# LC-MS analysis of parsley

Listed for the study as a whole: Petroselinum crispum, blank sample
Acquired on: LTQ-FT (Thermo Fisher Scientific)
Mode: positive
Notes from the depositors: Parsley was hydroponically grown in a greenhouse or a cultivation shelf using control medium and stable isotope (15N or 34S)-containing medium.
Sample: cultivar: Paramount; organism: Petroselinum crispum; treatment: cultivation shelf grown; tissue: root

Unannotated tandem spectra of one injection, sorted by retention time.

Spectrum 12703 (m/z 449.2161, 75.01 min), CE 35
peak,mz,Relative intensity
1,245.2548,11
2,329.2043,6
3,339.1896,7
4,353.2834,6
5,371.1803,23
6,381.3249,11
7,389.3076,7
8,399.2693,34
9,413.2829,18
10,431.2115,100

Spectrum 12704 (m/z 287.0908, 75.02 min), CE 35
peak,mz,Relative intensity
1,202.9998,100

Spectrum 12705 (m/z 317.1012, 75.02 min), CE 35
peak,mz,Relative intensity
1,231.0444,9
2,232.0878,13
3,233.0419,100
4,234.0541,55

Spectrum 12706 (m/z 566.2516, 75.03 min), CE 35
peak,mz,Relative intensity
1,259.1591,19
2,318.2455,13
3,386.4729,18
4,388.2872,50
5,419.2924,17
6,420.3110,16
7,463.4113,17
8,491.2795,100
9,548.3493,77
10,549.2961,23

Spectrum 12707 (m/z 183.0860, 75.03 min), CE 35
peak,mz,Relative intensity
1,69.0001,3
2,98.9786,3
3,110.9960,3
4,128.9971,11
5,141.9967,6
6,146.9509,59
7,154.9899,2
8,164.9951,100

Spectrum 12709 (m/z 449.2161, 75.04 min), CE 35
peak,mz,Relative intensity
1,245.1941,9
2,321.2277,6
3,329.2684,7
4,339.1676,8
5,353.1867,7
6,371.2908,24
7,381.2584,10
8,399.2618,35
9,413.1431,17
10,431.2072,100

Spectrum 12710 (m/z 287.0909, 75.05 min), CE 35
peak,mz,Relative intensity
1,202.0344,2
2,202.9998,100

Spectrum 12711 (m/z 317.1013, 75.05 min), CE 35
peak,mz,Relative intensity
1,231.1049,10
2,232.1824,14
3,233.0757,100
4,234.0517,42

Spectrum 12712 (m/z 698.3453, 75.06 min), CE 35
peak,mz,Relative intensity
1,274.1160,11
2,308.2431,8
3,373.4038,5
4,391.3682,73
5,425.4053,24
6,551.3867,100
7,569.3719,46
8,623.4640,14
9,679.7562,5
10,680.4760,14

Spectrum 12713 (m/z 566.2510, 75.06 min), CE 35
peak,mz,Relative intensity
1,259.1692,18
2,318.2944,14
3,334.2315,8
4,388.2820,43
5,419.3275,9
6,420.3604,11
7,463.2405,22
8,491.3173,100
9,548.2873,81
10,549.3671,16

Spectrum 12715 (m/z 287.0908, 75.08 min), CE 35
peak,mz,Relative intensity
1,202.9747,100

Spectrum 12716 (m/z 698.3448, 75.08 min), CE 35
peak,mz,Relative intensity
1,223.1039,4
2,274.1513,17
3,307.9918,9
4,373.3576,8
5,391.3146,78
6,425.3834,28
7,551.3914,100
8,569.2880,41
9,623.4196,18
10,680.4025,10

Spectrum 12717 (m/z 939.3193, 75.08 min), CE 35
peak,mz,Relative intensity
1,634.9650,35
2,786.3681,29
3,810.5624,46
4,838.9754,33
5,850.7809,34
6,864.4857,29
7,896.2068,30
8,904.3112,29
9,921.4035,100
10,922.4918,36

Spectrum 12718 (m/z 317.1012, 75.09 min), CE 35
peak,mz,Relative intensity
1,231.0167,10
2,232.0513,11
3,233.0637,100
4,234.0528,37

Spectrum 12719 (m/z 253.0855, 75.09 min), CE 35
peak,mz,Relative intensity
1,129.0154,8
2,151.0601,100
3,167.0673,11
4,197.1810,9
5,211.1374,6
6,217.1212,5
7,225.1534,20
8,235.1881,20
9,238.1041,16
10,239.0187,8

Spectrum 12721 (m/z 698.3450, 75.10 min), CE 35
peak,mz,Relative intensity
1,223.1527,5
2,274.1852,15
3,308.0823,8
4,373.4186,5
5,391.3328,75
6,425.3161,28
7,551.4228,100
8,569.3179,39
9,623.4581,17
10,680.4849,6

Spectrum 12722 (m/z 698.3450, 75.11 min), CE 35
peak,mz,Relative intensity
1,274.0797,15
2,308.1196,10
3,391.3230,81
4,392.3416,17
5,425.2424,27
6,551.4254,100
7,552.4667,23
8,569.3299,51
9,570.3655,9
10,623.3997,15

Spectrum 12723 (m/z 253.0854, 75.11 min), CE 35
peak,mz,Relative intensity
1,129.0674,12
2,151.0490,100
3,152.0530,6
4,179.0658,10
5,197.0735,5
6,207.0743,4
7,211.1488,4
8,225.1190,16
9,235.2076,16
10,238.1189,17

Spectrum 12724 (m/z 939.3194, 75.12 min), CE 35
peak,mz,Relative intensity
1,652.6125,49
2,677.6082,45
3,755.4210,77
4,779.6587,62
5,800.8495,52
6,819.2517,56
7,880.7122,43
8,891.6902,45
9,921.5435,93
10,922.5549,100

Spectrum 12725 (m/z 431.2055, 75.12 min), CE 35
peak,mz,Relative intensity
1,353.1445,36
2,355.3498,16
3,369.2621,9
4,371.3241,36
5,373.2910,12
6,381.2764,30
7,385.3614,11
8,395.4057,14
9,399.2577,15
10,413.1769,100

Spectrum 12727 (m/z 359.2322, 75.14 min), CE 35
peak,mz,Relative intensity
1,148.0345,12
2,188.0958,5
3,193.1820,5
4,205.1570,8
5,272.2281,33
6,282.2246,9
7,300.2376,55
8,324.3198,12
9,341.2653,28
10,342.2868,100

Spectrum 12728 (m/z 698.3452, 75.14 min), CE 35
peak,mz,Relative intensity
1,274.1325,20
2,308.1866,10
3,391.3240,77
4,392.3165,22
5,425.3209,23
6,551.4120,100
7,552.5132,39
8,569.2843,45
9,570.3653,18
10,623.3941,13

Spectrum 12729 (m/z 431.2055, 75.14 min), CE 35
peak,mz,Relative intensity
1,325.3074,11
2,353.2325,38
3,355.2852,14
4,371.2957,37
5,373.1843,12
6,381.2620,36
7,385.3914,10
8,395.2353,14
9,399.3210,17
10,413.2386,100

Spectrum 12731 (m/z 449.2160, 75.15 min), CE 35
peak,mz,Relative intensity
1,245.1753,10
2,329.2011,8
3,371.1331,20
4,381.2634,9
5,389.2923,8
6,399.2677,38
7,400.3693,11
8,413.1577,8
9,431.2245,100
10,432.2646,29

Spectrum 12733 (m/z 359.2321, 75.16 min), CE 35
peak,mz,Relative intensity
1,148.0962,12
2,188.1234,6
3,193.1724,7
4,205.1477,16
5,272.2964,33
6,282.3147,9
7,300.2166,61
8,324.3177,16
9,341.3787,35
10,342.3676,100

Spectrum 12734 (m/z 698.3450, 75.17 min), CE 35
peak,mz,Relative intensity
1,274.1740,18
2,308.1250,8
3,391.3254,86
4,392.3248,22
5,425.2468,34
6,551.4088,100
7,552.3612,39
8,569.2816,55
9,570.4125,13
10,623.3853,18

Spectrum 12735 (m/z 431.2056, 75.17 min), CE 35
peak,mz,Relative intensity
1,325.3190,13
2,327.2307,11
3,353.2126,37
4,355.2474,15
5,371.3008,41
6,373.1864,12
7,381.3494,33
8,395.2080,17
9,399.3184,13
10,413.2077,100

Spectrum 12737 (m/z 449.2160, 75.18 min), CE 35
peak,mz,Relative intensity
1,245.1682,11
2,329.2716,8
3,371.1929,14
4,381.2771,10
5,389.2399,8
6,399.2650,36
7,400.3731,11
8,413.2045,8
9,431.2552,100
10,432.3527,31

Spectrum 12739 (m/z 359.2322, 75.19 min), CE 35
peak,mz,Relative intensity
1,148.0152,9
2,193.1422,6
3,205.1024,14
4,272.2367,29
5,282.2496,10
6,300.1873,53
7,314.3514,5
8,324.2406,16
9,341.2232,35
10,342.2733,100

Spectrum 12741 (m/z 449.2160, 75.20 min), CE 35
peak,mz,Relative intensity
1,245.1674,12
2,329.1617,10
3,371.2627,18
4,381.2350,10
5,389.3224,6
6,399.2561,38
7,400.3117,15
8,413.3298,6
9,431.2768,100
10,432.3519,38

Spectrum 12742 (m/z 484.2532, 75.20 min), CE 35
peak,mz,Relative intensity
1,306.1473,9
2,371.4368,9
3,423.9589,8
4,425.2887,9
5,443.0797,17
6,448.7713,55
7,449.4468,43
8,452.3338,12
9,466.3635,100
10,467.2172,25

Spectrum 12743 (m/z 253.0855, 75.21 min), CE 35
peak,mz,Relative intensity
1,128.9362,9
2,150.9947,100
3,152.1357,8
4,174.9944,4
5,179.1302,8
6,197.2116,8
7,217.1548,6
8,225.0885,12
9,235.2142,26
10,238.1464,24

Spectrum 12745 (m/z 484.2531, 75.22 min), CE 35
peak,mz,Relative intensity
1,339.9749,6
2,405.2766,7
3,409.4225,7
4,420.3011,9
5,443.1494,16
6,449.2394,44
7,456.3095,9
8,466.2246,100
9,467.2466,21
10,475.0681,6

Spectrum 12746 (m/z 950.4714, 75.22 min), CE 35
peak,mz,Relative intensity
1,798.6083,47
2,803.3759,50
3,820.7100,41
4,826.4957,57
5,828.4971,42
6,899.0732,46
7,905.9808,48
8,914.6402,42
9,921.8025,100
10,927.4720,55

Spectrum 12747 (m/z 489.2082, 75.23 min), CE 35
peak,mz,Relative intensity
1,335.0744,4
2,345.1367,3
3,351.2419,4
4,369.3360,9
5,399.3072,10
6,429.2849,56
7,444.3978,4
8,471.2575,100

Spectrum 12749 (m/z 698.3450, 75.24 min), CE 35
peak,mz,Relative intensity
1,274.1408,18
2,391.3298,33
3,392.3041,69
4,426.3575,19
5,551.4346,22
6,552.3925,100
7,553.4717,28
8,569.5714,10
9,570.3566,44
10,624.4186,17

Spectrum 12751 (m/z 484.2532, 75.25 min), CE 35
peak,mz,Relative intensity
1,341.0677,12
2,371.4109,15
3,425.2410,10
4,431.0586,14
5,442.9493,17
6,447.7962,9
7,449.2321,77
8,465.3642,13
9,466.3477,100
10,467.3576,19

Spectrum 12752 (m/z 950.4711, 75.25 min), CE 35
peak,mz,Relative intensity
1,472.4378,65
2,560.4183,55
3,607.7331,56
4,711.5423,51
5,780.3256,62
6,797.6609,74
7,821.8874,100
8,866.4144,55
9,931.3491,92
10,932.4350,84

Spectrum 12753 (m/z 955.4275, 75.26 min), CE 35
peak,mz,Relative intensity
1,489.1807,74
2,678.3217,44
3,696.5497,30
4,755.8024,22
5,807.4852,39
6,825.4829,80
7,826.5174,34
8,908.3551,27
9,936.3384,100
10,938.7913,33

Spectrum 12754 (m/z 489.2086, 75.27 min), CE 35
peak,mz,Relative intensity
1,335.2568,6
2,351.1189,3
3,369.3120,8
4,399.2197,11
5,429.3141,56
6,444.5183,2
7,471.2981,100

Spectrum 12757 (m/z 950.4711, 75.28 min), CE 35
peak,mz,Relative intensity
1,543.5440,32
2,562.2845,32
3,619.2291,39
4,620.6092,34
5,642.4634,23
6,659.5295,26
7,903.4463,29
8,931.3442,100
9,932.3022,44
10,935.8132,23

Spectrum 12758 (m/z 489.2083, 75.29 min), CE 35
peak,mz,Relative intensity
1,335.1924,7
2,353.2385,3
3,369.2750,8
4,399.3696,10
5,429.2944,64
6,444.4361,3
7,471.2645,100
8,479.4695,3

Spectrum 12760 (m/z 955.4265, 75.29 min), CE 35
peak,mz,Relative intensity
1,489.1725,100
2,647.2910,64
3,807.9820,47
4,808.7144,38
5,824.9651,52
6,825.9786,39
7,835.1504,33
8,918.6303,42
9,936.5707,51
10,937.5395,40

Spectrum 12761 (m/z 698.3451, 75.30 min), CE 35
peak,mz,Relative intensity
1,274.1212,16
2,391.3890,50
3,392.3331,77
4,426.3405,17
5,551.6263,26
6,552.4752,100
7,553.5139,33
8,570.3866,51
9,571.3701,13
10,624.4114,18

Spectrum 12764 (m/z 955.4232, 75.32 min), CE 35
peak,mz,Relative intensity
1,399.2254,25
2,489.3067,45
3,651.8620,36
4,712.6190,23
5,722.3115,59
6,807.4120,61
7,825.4279,51
8,936.4834,100
9,937.7238,25
10,939.0507,33

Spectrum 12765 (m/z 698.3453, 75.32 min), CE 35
peak,mz,Relative intensity
1,274.0070,15
2,391.3085,49
3,392.3572,69
4,426.3582,21
5,551.4094,17
6,552.3796,100
7,553.4739,28
8,570.3651,48
9,624.4218,19
10,681.4557,14

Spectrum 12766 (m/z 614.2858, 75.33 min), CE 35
peak,mz,Relative intensity
1,456.3298,24
2,467.2942,40
3,470.0604,41
4,470.9271,100
5,471.7523,22
6,480.4135,19
7,485.2182,92
8,491.5434,19
9,595.4159,35
10,596.4890,39

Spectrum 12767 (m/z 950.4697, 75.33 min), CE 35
peak,mz,Relative intensity
1,651.7885,25
2,691.4413,30
3,715.1059,27
4,738.6457,27
5,801.4121,26
6,847.3774,50
7,890.4792,29
8,906.9800,27
9,932.5089,100
10,934.3430,28

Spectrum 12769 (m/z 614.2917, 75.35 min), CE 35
peak,mz,Relative intensity
1,467.2035,41
2,470.3969,64
3,471.4651,73
4,485.3150,100
5,491.6908,14
6,539.3250,24
7,582.6219,17
8,595.3299,36
9,596.2293,36
10,596.9837,26

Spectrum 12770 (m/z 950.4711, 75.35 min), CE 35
peak,mz,Relative intensity
1,400.2741,34
2,672.4052,32
3,813.6398,53
4,821.5026,34
5,822.5119,64
6,859.9571,43
7,907.6119,44
8,911.7204,48
9,933.1122,59
10,933.8969,100

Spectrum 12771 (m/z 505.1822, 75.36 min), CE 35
peak,mz,Relative intensity
1,287.2759,11
2,312.3316,16
3,358.3560,21
4,447.3365,10
5,468.5142,21
6,473.3276,10
7,486.4001,100
8,487.3842,73
9,495.4208,28
10,496.4908,13

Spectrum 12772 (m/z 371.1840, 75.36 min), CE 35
peak,mz,Relative intensity
1,162.9654,31
2,223.0600,35
3,265.1401,25
4,293.2780,21
5,294.2141,40
6,311.1332,59
7,321.2464,21
8,339.2529,30
9,343.1811,39
10,353.3283,100

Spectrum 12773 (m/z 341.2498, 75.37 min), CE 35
peak,mz,Relative intensity
1,109.0859,3
2,121.0520,3
3,135.1182,4
4,217.2085,3
5,256.2173,28
6,305.3442,3
7,309.1755,3
8,323.2489,100
9,324.3583,3

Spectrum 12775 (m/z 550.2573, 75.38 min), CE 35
peak,mz,Relative intensity
1,403.2559,100
2,421.2130,9
3,475.2981,8
4,532.3503,3

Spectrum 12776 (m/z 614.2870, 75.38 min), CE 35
peak,mz,Relative intensity
1,456.1919,19
2,456.9980,12
3,467.2795,56
4,470.8011,90
5,471.7271,41
6,484.5836,27
7,485.3505,100
8,539.3157,17
9,595.3430,30
10,596.2631,34

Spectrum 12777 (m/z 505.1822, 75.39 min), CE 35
peak,mz,Relative intensity
1,277.2022,16
2,340.8746,12
3,427.2930,12
4,445.3972,22
5,468.8497,14
6,472.1392,14
7,475.1643,12
8,486.4453,100
9,487.3188,80
10,496.2542,20

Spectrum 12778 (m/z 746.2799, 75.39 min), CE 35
peak,mz,Relative intensity
1,600.5659,30
2,615.5287,24
3,616.4882,32
4,639.3889,21
5,667.8530,43
6,684.3057,20
7,687.4726,29
8,727.5782,100
9,728.6678,53
10,729.5280,22

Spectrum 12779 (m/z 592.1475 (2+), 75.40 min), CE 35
peak,mz,Relative intensity
1,287.1514,3
2,306.2314,2
3,449.3184,100
4,457.8384,14
5,458.6912,12
6,459.5226,5
7,460.4562,2
8,469.3255,5

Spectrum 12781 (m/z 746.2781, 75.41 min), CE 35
peak,mz,Relative intensity
1,376.2320,30
2,404.3503,34
3,486.4502,36
4,487.3260,36
5,585.5605,33
6,662.7589,35
7,679.8417,41
8,691.3297,34
9,727.7676,78
10,728.5536,100

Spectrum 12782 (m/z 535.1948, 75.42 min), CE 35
peak,mz,Relative intensity
1,163.0778,42
2,176.9809,37
3,341.2209,21
4,373.0422,100
5,391.7958,16
6,470.6888,14
7,489.2545,38
8,490.9981,17
9,516.3047,42
10,517.3398,53

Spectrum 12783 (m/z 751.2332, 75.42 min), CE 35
peak,mz,Relative intensity
1,395.1440,8
2,557.2433,100
3,588.2327,2
4,603.3656,3
5,707.4108,32

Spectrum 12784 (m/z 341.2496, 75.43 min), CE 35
peak,mz,Relative intensity
1,109.1244,2
2,121.0775,2
3,135.0479,3
4,149.0536,2
5,256.1623,34
6,305.3454,3
7,309.2483,9
8,313.1664,2
9,323.2500,100
10,324.2403,5

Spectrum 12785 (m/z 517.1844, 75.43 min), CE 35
peak,mz,Relative intensity
1,177.0808,47
2,231.0047,4
3,291.1344,48
4,323.2009,61
5,355.0535,19
6,393.1422,5
7,471.0515,5
8,485.2534,100
9,498.4607,6
10,499.3953,10

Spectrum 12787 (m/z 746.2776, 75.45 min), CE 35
peak,mz,Relative intensity
1,552.9388,25
2,630.2155,33
3,643.0141,40
4,671.8373,42
5,686.7083,30
6,696.1271,25
7,702.4883,22
8,710.5353,26
9,727.3892,100
10,728.5333,81

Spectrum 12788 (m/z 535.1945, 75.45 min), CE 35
peak,mz,Relative intensity
1,163.0837,66
2,177.0967,69
3,341.0663,29
4,373.0952,100
5,476.3138,42
6,489.3749,27
7,490.7288,20
8,491.4234,24
9,516.3361,34
10,517.3683,73

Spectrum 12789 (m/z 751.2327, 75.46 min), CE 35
peak,mz,Relative intensity
1,395.2810,7
2,557.2627,100
3,707.4802,37

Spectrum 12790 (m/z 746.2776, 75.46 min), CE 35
peak,mz,Relative intensity
1,245.1182,36
2,355.1945,31
3,567.9365,28
4,587.4821,43
5,594.6697,40
6,619.5936,52
7,685.1381,27
8,700.9792,31
9,711.4874,72
10,728.7712,100

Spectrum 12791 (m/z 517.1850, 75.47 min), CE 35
peak,mz,Relative intensity
1,161.1010,5
2,176.9864,67
3,199.1392,6
4,291.1503,50
5,295.2630,3
6,323.1973,62
7,354.9156,13
8,393.2031,4
9,485.3358,100
10,499.3287,7

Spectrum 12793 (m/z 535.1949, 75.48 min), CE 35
peak,mz,Relative intensity
1,162.9825,29
2,177.0591,46
3,323.0863,10
4,341.1238,8
5,373.1371,100
6,476.1909,15
7,489.2264,20
8,491.1918,19
9,516.4176,12
10,517.2552,29

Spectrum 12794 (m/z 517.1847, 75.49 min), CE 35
peak,mz,Relative intensity
1,160.9972,4
2,176.9793,48
3,199.0720,6
4,291.2259,45
5,295.2291,4
6,323.1439,65
7,355.0165,14
8,393.1478,5
9,485.2360,100
10,499.4393,3

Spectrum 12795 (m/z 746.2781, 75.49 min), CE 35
peak,mz,Relative intensity
1,512.4237,36
2,538.4473,55
3,644.8842,33
4,702.6698,33
5,704.8249,41
6,707.1389,61
7,713.5909,38
8,715.4198,39
9,728.5280,89
10,729.6290,100

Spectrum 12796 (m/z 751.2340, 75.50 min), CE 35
peak,mz,Relative intensity
1,395.2084,6
2,557.2513,100
3,707.3894,38

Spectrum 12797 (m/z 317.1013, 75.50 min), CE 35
peak,mz,Relative intensity
1,231.0790,9
2,232.0476,8
3,233.0628,100

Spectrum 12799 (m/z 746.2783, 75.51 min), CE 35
peak,mz,Relative intensity
1,367.1486,14
2,422.7193,14
3,538.4012,15
4,681.9592,14
5,685.5015,13
6,687.6418,13
7,702.7339,11
8,728.4080,51
9,729.5001,100
10,731.9103,14

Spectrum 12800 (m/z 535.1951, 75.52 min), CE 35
peak,mz,Relative intensity
1,163.0257,100
2,164.0241,42
3,177.0927,64
4,372.9749,93
5,374.1787,82
6,489.2821,40
7,491.1401,48
8,492.2468,69
9,517.2972,88
10,518.3434,50

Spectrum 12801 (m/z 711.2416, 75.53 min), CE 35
peak,mz,Relative intensity
1,231.0237,10
2,291.1378,100
3,323.1641,69
4,337.1290,15
5,485.4524,10
6,517.1973,54
7,563.4929,12
8,565.4871,13
9,692.6325,25
10,693.5978,25

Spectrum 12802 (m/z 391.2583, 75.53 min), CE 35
peak,mz,Relative intensity
1,149.0470,2
2,341.2747,3
3,342.2497,8
4,359.2965,100
5,373.2955,12
6,374.3660,7

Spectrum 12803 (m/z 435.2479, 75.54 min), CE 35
peak,mz,Relative intensity
1,254.1803,7
2,265.1853,4
3,306.2654,9
4,339.3164,5
5,348.2191,4
6,386.3374,6
7,390.3896,5
8,403.2829,100
9,417.2505,12
10,418.2985,4

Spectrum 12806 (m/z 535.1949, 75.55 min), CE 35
peak,mz,Relative intensity
1,163.0796,53
2,177.1161,82
3,342.1700,62
4,373.0253,100
5,374.1501,75
6,476.2636,39
7,477.1714,42
8,490.2415,49
9,517.3710,59
10,518.4250,79

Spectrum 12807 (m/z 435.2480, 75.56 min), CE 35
peak,mz,Relative intensity
1,254.2283,7
2,306.2442,9
3,339.2786,5
4,348.1659,4
5,365.3119,3
6,386.3579,6
7,390.2823,4
8,403.2992,100
9,417.3124,13
10,418.3044,3

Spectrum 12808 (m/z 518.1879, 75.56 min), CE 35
peak,mz,Relative intensity
1,177.0066,75
2,178.0210,19
3,291.2299,38
4,292.1848,25
5,323.0628,66
6,324.1276,36
7,355.0690,16
8,485.2616,77
9,486.3665,100
10,500.3110,10

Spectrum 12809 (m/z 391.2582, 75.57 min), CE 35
peak,mz,Relative intensity
1,276.2569,2
2,341.3264,3
3,342.2596,7
4,359.2850,100
5,373.2791,12
6,374.2275,6

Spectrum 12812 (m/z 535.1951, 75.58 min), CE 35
peak,mz,Relative intensity
1,163.0848,36
2,177.1235,61
3,373.0588,62
4,374.1687,82
5,477.1813,55
6,490.2445,34
7,491.1530,49
8,492.2225,38
9,517.4023,100
10,518.3995,75

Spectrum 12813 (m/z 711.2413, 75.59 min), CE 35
peak,mz,Relative intensity
1,259.1214,8
2,291.1911,100
3,323.0912,88
4,355.1474,11
5,393.2760,8
6,485.3542,11
7,517.0969,67
8,596.3285,13
9,692.6589,44
10,693.6059,23

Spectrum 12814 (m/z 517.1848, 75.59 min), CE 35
peak,mz,Relative intensity
1,177.0314,79
2,178.1181,21
3,291.1250,35
4,292.2421,27
5,323.0965,69
6,324.1502,38
7,355.0807,15
8,356.1008,11
9,485.2920,62
10,486.2440,100

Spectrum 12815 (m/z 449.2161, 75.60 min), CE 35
peak,mz,Relative intensity
1,245.1809,9
2,329.0517,8
3,339.2511,7
4,353.1647,6
5,371.1324,25
6,381.2985,9
7,389.2414,5
8,399.2098,25
9,413.2232,9
10,431.2365,100

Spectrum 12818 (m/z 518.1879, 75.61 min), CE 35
peak,mz,Relative intensity
1,177.0316,87
2,178.0907,20
3,291.1707,45
4,292.1404,27
5,323.1249,72
6,324.2386,38
7,355.0036,20
8,356.1337,10
9,485.2325,73
10,486.2751,100

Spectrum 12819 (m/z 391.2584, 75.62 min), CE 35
peak,mz,Relative intensity
1,276.2042,2
2,341.3088,3
3,342.2643,8
4,359.2871,100
5,373.2618,12
6,374.3547,5

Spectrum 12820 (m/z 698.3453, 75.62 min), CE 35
peak,mz,Relative intensity
1,274.1760,16
2,308.1741,9
3,373.3523,5
4,391.3404,93
5,425.3882,22
6,551.4018,100
7,569.3912,39
8,623.3885,17
9,654.6204,5
10,680.3105,16

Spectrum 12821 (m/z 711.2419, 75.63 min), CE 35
peak,mz,Relative intensity
1,234.0925,30
2,291.1893,94
3,292.2259,24
4,323.1788,100
5,324.2144,18
6,355.1057,15
7,517.0825,48
8,518.0677,21
9,693.5012,26
10,694.4134,25

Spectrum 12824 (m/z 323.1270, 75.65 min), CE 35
peak,mz,Relative intensity
1,161.0534,11
2,199.0610,4
3,247.0551,5
4,263.1173,2
5,277.1968,4
6,291.1233,100
7,295.1398,12
8,305.3324,3

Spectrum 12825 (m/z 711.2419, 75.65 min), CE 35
peak,mz,Relative intensity
1,291.2010,83
2,292.1316,42
3,323.1584,47
4,324.2091,51
5,367.3635,16
6,517.0131,49
7,565.6353,13
8,675.6701,19
9,693.6968,100
10,694.6713,35

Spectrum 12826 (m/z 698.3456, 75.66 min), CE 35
peak,mz,Relative intensity
1,274.1269,15
2,308.0707,10
3,390.7061,5
4,391.3932,82
5,425.4240,23
6,551.3710,100
7,569.2573,49
8,623.2990,17
9,679.6027,5
10,680.5724,10

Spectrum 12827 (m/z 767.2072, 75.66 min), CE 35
peak,mz,Relative intensity
1,373.2132,4
2,395.1442,8
3,411.0519,10
4,543.1909,3
5,572.7159,25
6,573.3348,100
7,587.3333,6
8,723.3834,17
9,748.5807,6
10,749.3790,10

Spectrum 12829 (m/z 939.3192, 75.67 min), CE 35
peak,mz,Relative intensity
1,606.2845,52
2,771.8110,44
3,804.0541,48
4,852.2729,77
5,855.9033,79
6,858.2067,56
7,884.8237,46
8,894.6577,100
9,920.8398,98
10,921.6161,99

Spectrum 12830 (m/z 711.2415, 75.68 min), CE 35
peak,mz,Relative intensity
1,234.1951,15
2,291.2194,100
3,292.2431,21
4,323.2748,46
5,324.1495,21
6,485.0245,16
7,517.0914,82
8,518.2874,46
9,693.6657,29
10,694.4844,25

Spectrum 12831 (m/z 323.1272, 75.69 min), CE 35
peak,mz,Relative intensity
1,160.9924,11
2,199.1322,5
3,247.0737,6
4,263.1590,2
5,265.1506,2
6,277.1028,4
7,291.1519,100
8,295.1147,14
9,305.1698,5

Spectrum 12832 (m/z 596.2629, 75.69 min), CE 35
peak,mz,Relative intensity
1,293.2373,7
2,362.2803,6
3,386.2848,11
4,402.2745,8
5,435.3270,11
6,461.3391,15
7,489.2406,15
8,521.3411,16
9,546.3359,13
10,564.4550,100

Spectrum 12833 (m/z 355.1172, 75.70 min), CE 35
peak,mz,Relative intensity
1,144.9791,7
2,177.0793,100
3,231.2162,7
4,267.0627,3
5,271.1673,9
6,309.1588,8
7,313.7109,12
8,323.1877,43
9,334.7026,3
10,337.2855,46

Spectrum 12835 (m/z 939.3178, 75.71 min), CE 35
peak,mz,Relative intensity
1,681.3385,30
2,792.5385,30
3,856.1568,46
4,858.3417,86
5,863.6850,36
6,892.5898,31
7,908.8268,34
8,920.1790,100
9,921.1259,48
10,921.8312,50
